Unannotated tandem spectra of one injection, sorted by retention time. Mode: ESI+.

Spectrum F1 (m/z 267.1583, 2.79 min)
High [> 30 %] | 209.1169	249.1478	267.1562
Mid [10–30 %] | 121.1013	123.0807	125.0961	149.0959	163.1122	167.1065	181.1223	189.1274	191.1063	207.1379	231.1376

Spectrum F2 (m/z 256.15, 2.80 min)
High [> 30 %] | 224.0372
Mid [10–30 %] | 105.0338	149.0597	164.0163	178.0495	182.0964	196.0424	228.1022
Low [≤ 10 %] | 106.0372	136.0216	163.0624	181.0190	221.1175	239.1273

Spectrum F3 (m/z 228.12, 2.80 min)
High [> 30 %] | 149.0596
Mid [10–30 %] | 105.0338
Low [≤ 10 %] | 122.1045	175.1119	223.0754

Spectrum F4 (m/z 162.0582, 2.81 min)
High [> 30 %] | 116.0530	145.0316	162.0581
Mid [10–30 %] | 105.0007	138.9858
Low [≤ 10 %] | 115.9700

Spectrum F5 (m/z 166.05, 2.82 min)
High [> 30 %] | 105.0337	163.0275
Mid [10–30 %] | 119.0017	145.0169
Low [≤ 10 %] | 100.9913	106.0370	120.0809	137.0120	142.9666	142.9787

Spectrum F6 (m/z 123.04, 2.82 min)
High [> 30 %] | 105.0338
Low [≤ 10 %] | 100.0248	117.9663

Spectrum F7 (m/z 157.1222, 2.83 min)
High [> 30 %] | 121.1013	139.1118
Mid [10–30 %] | 111.1170
Low [≤ 10 %] | 101.0602	111.0810	116.9449	157.1222

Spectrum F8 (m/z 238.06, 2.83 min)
High [> 30 %] | 105.0337	149.0595
Mid [10–30 %] | 150.9839	212.9841
Low [≤ 10 %] | 106.0372	150.0627	176.9991	182.9737	194.9735	195.0103	200.9841	215.0390	220.9892

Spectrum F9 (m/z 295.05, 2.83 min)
High [> 30 %] | 197.0119	215.0223	267.0535
Mid [10–30 %] | 179.0012	285.0640
Low [≤ 10 %] | 107.0858	109.0651	125.0962	135.0803	159.1165	160.0755	160.9902	249.0435	295.0487

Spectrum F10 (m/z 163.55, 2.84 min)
High [> 30 %] | 139.9820
Mid [10–30 %] | 105.0338	116.9663	119.0016	140.9818
Low [≤ 10 %] | 100.9914	107.0858	117.9663	123.0439	131.0495	135.0803	137.0121	145.0169	145.0650

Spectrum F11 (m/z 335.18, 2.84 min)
High [> 30 %] | 105.0338	207.0537	230.0696	267.0534	335.1821
Mid [10–30 %] | 149.0596	163.0275	197.0118
Low [≤ 10 %] | 106.0371	145.0169	181.0375	215.0222	225.0644	285.0637

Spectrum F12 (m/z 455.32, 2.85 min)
High [> 30 %] | 116.0708	199.1802	227.1751
Mid [10–30 %] | 229.1543
Low [≤ 10 %] | 149.0596	273.0230

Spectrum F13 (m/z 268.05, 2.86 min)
High [> 30 %] | 104.9830	113.0421	145.0316	147.0295	162.0581
Mid [10–30 %] | 101.0423	107.0494	116.0530	204.1016
Low [≤ 10 %] | 122.0269	150.0907	168.1016	192.0322	245.0464

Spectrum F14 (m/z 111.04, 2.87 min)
High [> 30 %] | 105.8195

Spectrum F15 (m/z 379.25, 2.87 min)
High [> 30 %] | 133.0859
Mid [10–30 %] | 102.0680	124.0810	177.1120
Low [≤ 10 %] | 109.0653	111.0733	120.0808	125.0962	146.0934	160.0753	181.0492	209.1167	361.1599	361.1988

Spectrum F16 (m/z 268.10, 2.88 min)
High [> 30 %] | 104.9830	107.0494	113.0421	145.0316	147.0295	162.0582
Mid [10–30 %] | 101.0423	116.0530	158.9963	245.0466
Low [≤ 10 %] | 122.0271	150.0908	185.0462	204.1010

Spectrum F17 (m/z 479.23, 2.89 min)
High [> 30 %] | 107.0494
Mid [10–30 %] | 131.0492	133.0648	147.0802	149.0595	173.0595	187.1115	317.0651
Low [≤ 10 %] | 145.0647	147.0441	157.0646	161.0957	199.0752	211.1117

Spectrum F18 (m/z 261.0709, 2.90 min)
High [> 30 %] | 215.0390	238.0549
Mid [10–30 %] | 116.9663	139.9819
Low [≤ 10 %] | 120.0809	130.0650	197.0275

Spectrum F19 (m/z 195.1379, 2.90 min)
High [> 30 %] | 107.0858	109.0650	119.0856	133.1011	135.0806	135.1167	137.0959	149.1321	159.1165	177.0544	177.1271	195.1372
Mid [10–30 %] | 109.1013	121.1013

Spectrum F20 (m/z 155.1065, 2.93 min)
High [> 30 %] | 109.1014
Mid [10–30 %] | 113.9638	119.0857	137.0960	155.1065
Low [≤ 10 %] | 101.0599	107.0857	109.0649	111.0807	113.0597	127.1118	131.9740	137.1324	140.0467

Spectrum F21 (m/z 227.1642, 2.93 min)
High [> 30 %] | 107.0858	109.1014	121.0285	123.0806	133.1012	135.1168	145.1012	151.1116	163.1115	173.1322	209.1532
Mid [10–30 %] | 121.1013	127.0753	181.1217

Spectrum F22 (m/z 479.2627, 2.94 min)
High [> 30 %] | 105.0702	107.0494	107.0858	109.0285	109.1015	119.0854	127.0389	131.0857	133.1008	145.1012	159.1165	187.1115	187.1481	461.2537

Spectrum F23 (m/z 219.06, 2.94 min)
High [> 30 %] | 179.0397	186.0786
Mid [10–30 %] | 189.0907	219.0584
Low [≤ 10 %] | 131.0854	159.0802	160.0755	171.0548	174.0675	178.0321	185.0709	192.0470	201.0909	204.0349

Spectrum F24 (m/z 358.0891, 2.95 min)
High [> 30 %] | 185.1646	197.0055	198.0134
Mid [10–30 %] | 146.1174	180.0029
Low [≤ 10 %] | 137.0594	160.0755	168.0028	171.1485	199.0211	213.1595	245.1860	327.0701	328.0786

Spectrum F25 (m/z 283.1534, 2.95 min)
High [> 30 %] | 183.1013	223.1324	247.1323	265.1426	283.1510
Mid [10–30 %] | 101.0601	107.0494	107.0859	135.1168	137.0961	145.1007	163.1116	165.0907	205.1218

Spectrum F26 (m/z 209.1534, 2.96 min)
High [> 30 %] | 107.0858	109.0650	109.1014	111.0807	121.1013	123.0806	133.1012	135.0805	151.1116	153.0909	163.1115	173.1323	191.1427	209.1535

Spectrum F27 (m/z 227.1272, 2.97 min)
High [> 30 %] | 121.0285	121.1013	123.0806	135.1168	145.1011	163.1115	181.1222	227.1274
Mid [10–30 %] | 107.0858	109.1015	111.0443	133.1013	153.1272	209.1535

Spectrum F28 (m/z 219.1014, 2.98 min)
High [> 30 %] | 174.0674	189.0908	201.0908	219.1013
Mid [10–30 %] | 131.0855	141.0698	157.0647	159.0803	169.0645	175.0751
Low [≤ 10 %] | 129.0699	158.0724	186.0658	191.1064

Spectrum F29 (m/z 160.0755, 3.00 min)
High [> 30 %] | 117.0574	145.0521	160.0755
Mid [10–30 %] | 128.0495	129.0572
Low [≤ 10 %] | 113.9638	115.0544	130.0652	132.0807	144.0442	146.0599	148.0754

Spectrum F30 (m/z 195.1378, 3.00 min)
High [> 30 %] | 107.0858	119.0856	133.1012	135.1167	137.0959	159.1167	177.0547	177.1271	195.1379
Mid [10–30 %] | 121.1013	131.0854	135.0805	149.1326	177.1634

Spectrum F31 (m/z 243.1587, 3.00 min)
High [> 30 %] | 123.1170	133.1011
Mid [10–30 %] | 105.0701	107.0859	109.1014	111.0806	139.1115	165.1275	173.1324	187.1324	207.1375	215.1178	225.1474	243.1580

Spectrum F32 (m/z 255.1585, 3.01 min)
High [> 30 %] | 121.0285	169.0857	255.1560
Mid [10–30 %] | 123.0805	141.0908	149.0596	151.0754	179.0701	209.1534
Low [≤ 10 %] | 105.0338	107.0857	121.1010	151.1112	237.0587

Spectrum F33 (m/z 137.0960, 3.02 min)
High [> 30 %] | 109.1014	119.0856	137.0960
Mid [10–30 %] | 109.0650
Low [≤ 10 %] | 107.0859	117.0699	122.0363	122.0724

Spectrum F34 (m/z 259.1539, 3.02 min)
High [> 30 %] | 121.1013	139.1116	203.1275	259.1528
Mid [10–30 %] | 111.1170	149.0962	185.1169
Low [≤ 10 %] | 107.0857	119.0856	131.0859	156.1100	157.1222	167.1065	241.1415

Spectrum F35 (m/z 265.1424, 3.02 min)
High [> 30 %] | 265.1413
Mid [10–30 %] | 107.0858	121.1015	137.0962	149.0963	159.1169	161.0956	165.0905	173.0593	187.1119	197.0118	205.1215	247.1324	247.1687

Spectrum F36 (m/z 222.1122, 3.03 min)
High [> 30 %] | 110.0603	138.0550	148.1118	194.1173	222.1119
Mid [10–30 %] | 113.0598	176.1065
Low [≤ 10 %] | 120.0811	120.0890	134.0959	150.0914	178.1234	204.1016	204.1819

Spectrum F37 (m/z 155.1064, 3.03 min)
High [> 30 %] | 109.1014	137.0959
Mid [10–30 %] | 113.0599	113.9639	119.0856	127.1117	155.1064
Low [≤ 10 %] | 101.0602	107.0857	109.0649	111.0806	113.0961	131.9743	137.1320

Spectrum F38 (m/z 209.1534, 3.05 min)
High [> 30 %] | 107.0858	109.1014	111.0806	127.0754	133.1011	151.1116	153.0908	173.1323	209.1532
Mid [10–30 %] | 109.0650	121.1013	135.0804	149.1324	191.1427

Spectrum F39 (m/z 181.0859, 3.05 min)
High [> 30 %] | 105.0338	121.1014	123.0442	135.0805	139.9821	163.0753	163.1114	181.0861
Mid [10–30 %] | 107.0859	121.0650	123.0803	135.1168	145.1011
Low [≤ 10 %] | 163.1479

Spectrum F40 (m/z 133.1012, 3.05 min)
High [> 30 %] | 105.0702	133.1012
Low [≤ 10 %] | 115.0545	131.0854

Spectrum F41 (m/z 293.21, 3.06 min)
High [> 30 %] | 101.0601	105.0701	107.0857	109.0650	109.1014	119.0856	123.0805	125.0961	127.1118	133.1010	147.1167	149.0960	151.1115	275.2001

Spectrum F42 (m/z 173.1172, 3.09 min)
High [> 30 %] | 109.1014	113.0963	119.0856	131.0856	137.0960	150.0142	155.1065
Mid [10–30 %] | 111.1169	113.0599	122.0191	137.1322	145.1011
Low [≤ 10 %] | 132.0036	158.1089

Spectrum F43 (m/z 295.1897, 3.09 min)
High [> 30 %] | 209.1170	295.1873
Mid [10–30 %] | 120.0808	121.1012	123.0805	125.0598	125.0961	127.1116	155.1065	163.1115	167.1066	191.1067	263.1248	277.1795

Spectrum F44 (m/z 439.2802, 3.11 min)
High [> 30 %] | 129.0658	130.0498	147.0762	275.2000
Mid [10–30 %] | 101.0712	102.0553	119.0855	133.1011	145.1010	147.1164	159.1164	257.1894
Low [≤ 10 %] | 163.1116	165.1274

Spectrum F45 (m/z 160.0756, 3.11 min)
High [> 30 %] | 160.0755
Mid [10–30 %] | 113.9639	130.0651	132.0807	145.0520	148.0757
Low [≤ 10 %] | 103.0545	106.0654	117.0575	118.0653	128.0493	131.9743	146.0596	158.0709

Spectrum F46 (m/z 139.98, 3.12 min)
High [> 30 %] | 116.9663	139.9820
Low [≤ 10 %] | 122.1048

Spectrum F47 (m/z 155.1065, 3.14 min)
High [> 30 %] | 109.1014
Mid [10–30 %] | 113.0599	113.9639	119.0856	127.1117	137.0960	155.1064
Low [≤ 10 %] | 101.0599	107.0861	109.0649	111.1171	131.9743	137.1327

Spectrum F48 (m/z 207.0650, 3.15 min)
High [> 30 %] | 119.0493	147.0439	175.0388
Mid [10–30 %] | 207.0649
Low [≤ 10 %] | 149.0958	157.0396	179.0701	192.0413

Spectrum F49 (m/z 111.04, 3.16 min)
High [> 30 %] | 111.0443	111.0806
Mid [10–30 %] | 111.0271

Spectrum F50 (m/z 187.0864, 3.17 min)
High [> 30 %] | 147.0677	187.0866
Mid [10–30 %] | 160.0755
Low [≤ 10 %] | 109.1015	123.1168	131.0853	132.0444	145.1012	159.1165

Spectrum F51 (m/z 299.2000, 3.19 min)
High [> 30 %] | 149.0595	253.1945	299.2004
Mid [10–30 %] | 105.0702	107.0857	119.0856	121.1014	131.0855	133.1011	145.1010	157.1009	159.1166	161.0959	281.1895

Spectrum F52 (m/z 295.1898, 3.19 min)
High [> 30 %] | 209.1169
Mid [10–30 %] | 120.0808	121.1013	125.0597	127.1117	155.1066	163.1115	181.1220	191.1064	295.1874
Low [≤ 10 %] | 125.0961	149.0959	167.1065	277.1796

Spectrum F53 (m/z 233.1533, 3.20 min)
High [> 30 %] | 137.0595	163.0751	177.0907	233.1530
Mid [10–30 %] | 131.0489	145.0646	191.1066	201.1271
Low [≤ 10 %] | 103.0545	109.1014	131.0856	151.0752	159.0804	173.1325

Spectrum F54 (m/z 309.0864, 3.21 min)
High [> 30 %] | 263.0810	281.0915	309.0864
Low [≤ 10 %] | 107.0858	109.0649	121.1012	123.0804	135.0804	149.0960	163.1116	205.1222	206.0832	273.1841	291.1950

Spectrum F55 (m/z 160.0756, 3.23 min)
High [> 30 %] | 160.0755
Mid [10–30 %] | 130.0651	132.0807	145.0520
Low [≤ 10 %] | 103.0544	113.9638	117.0575	118.0652	128.0497	131.9742	146.0599	148.0755	158.0710

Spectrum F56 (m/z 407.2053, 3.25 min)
High [> 30 %] | 137.0595	167.0700	193.0856	251.1251	407.2027
Mid [10–30 %] | 163.0751	389.1922
Low [≤ 10 %] | 149.0959	177.0910	181.0857	185.0958	207.1010	217.1217	293.1352

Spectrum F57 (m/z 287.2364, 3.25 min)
High [> 30 %] | 105.0701	107.0858	109.1014	119.0855	121.1012	123.1171	133.1010	135.1166	147.1163	173.1322	175.1477	229.1940	269.2258	287.2365

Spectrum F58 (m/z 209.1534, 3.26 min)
High [> 30 %] | 107.0858	119.0857	121.1013	135.1168	145.1010	163.1115
Mid [10–30 %] | 105.0702	107.0494	121.0649	123.0806	133.1012	151.1116	173.1321	209.1534

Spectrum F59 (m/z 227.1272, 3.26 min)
High [> 30 %] | 135.1167	163.1115	227.1274
Mid [10–30 %] | 107.0857	109.1013	119.0856	121.1012	145.1010	181.1220	209.1532
Low [≤ 10 %] | 123.0804	139.1114	173.1323	191.1427

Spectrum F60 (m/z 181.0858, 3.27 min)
High [> 30 %] | 135.0803	163.0751	181.0856
Mid [10–30 %] | 107.0857	121.0648	121.1012	135.1166	163.1114
Low [≤ 10 %] | 107.0494	117.0699	123.0798	137.0597	139.9819	145.1009

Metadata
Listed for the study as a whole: Homo sapiens, Felis catus
Instrument: qExactive
Extract: 70% methanol swab extract
Method: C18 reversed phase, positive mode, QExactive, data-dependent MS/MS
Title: Fermentation Festival Samples GNPS
Repository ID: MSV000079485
